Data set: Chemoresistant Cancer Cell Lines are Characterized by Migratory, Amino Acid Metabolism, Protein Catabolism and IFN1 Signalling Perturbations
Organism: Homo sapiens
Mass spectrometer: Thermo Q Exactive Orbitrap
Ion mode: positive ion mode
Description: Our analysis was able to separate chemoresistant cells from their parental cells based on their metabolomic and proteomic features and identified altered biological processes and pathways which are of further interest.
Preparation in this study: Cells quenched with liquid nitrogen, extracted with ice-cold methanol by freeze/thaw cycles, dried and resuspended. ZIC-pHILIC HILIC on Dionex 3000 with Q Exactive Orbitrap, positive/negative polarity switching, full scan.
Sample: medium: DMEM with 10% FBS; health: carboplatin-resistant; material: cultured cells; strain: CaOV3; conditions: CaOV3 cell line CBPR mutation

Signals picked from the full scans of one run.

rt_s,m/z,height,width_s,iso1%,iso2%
579,121.0775,2.4e6,14,-,-
579,538.3129,1.8e6,17,-,-
579,132.0527,1.8e6,15,-,-
579,167.1775,1.5e6,5,-,-
579,120.0485,1.1e6,9,-,-
580,120.0980,4.4e6,5,-,-
580,120.0879,4.3e6,14,-,-
580,129.1047,4.6e6,14,-,-
580,189.0715,2.9e6,20,-,-
580,271.0328,2.5e6,17,-,-
580,579.1402,2.3e6,14,58,-
580,416.0598,2.3e6,12,-,-
580,601.1213,2.2e6,12,56,-
580,148.0756,1.7e6,18,-,-
580,228.0087,1.6e6,5,-,-
580,92.0581,1.3e6,19,-,-
580,165.0791,1.1e6,6,-,-
581,618.4224,1.1e6,9,-,-
581,354.1495,1.1e6,14,-,-
582,190.0860,4.4e6,18,-,-
582,104.0621,2.3e6,13,-,-
582,119.0731,2.0e6,14,-,-
583,414.0608,4.0e6,12,44,-
583,120.0951,3.4e6,14,-,-
583,120.0455,1.9e6,20,-,-
584,144.0808,2.7e6,19,-,-
584,165.0097,2.1e6,8,-,-
584,384.1764,1.9e6,24,-,-
584,150.0635,1.7e6,14,-,-
584,121.0649,1.5e6,16,-,-
585,353.1473,5.5e6,18,-,-
585,166.0564,5.0e6,9,-,-
585,262.1647,3.3e6,13,-,-
585,392.2544,2.5e6,19,-,-
586,167.1727,1.8e6,5,-,-
586,214.1002,1.3e6,30,-,-
586,238.9150,9.2e5,22,-,-
587,144.1023,3.6e6,12,-,-
587,235.9256,1.4e6,7,-,-
588,269.0746,2.8e6,11,-,-
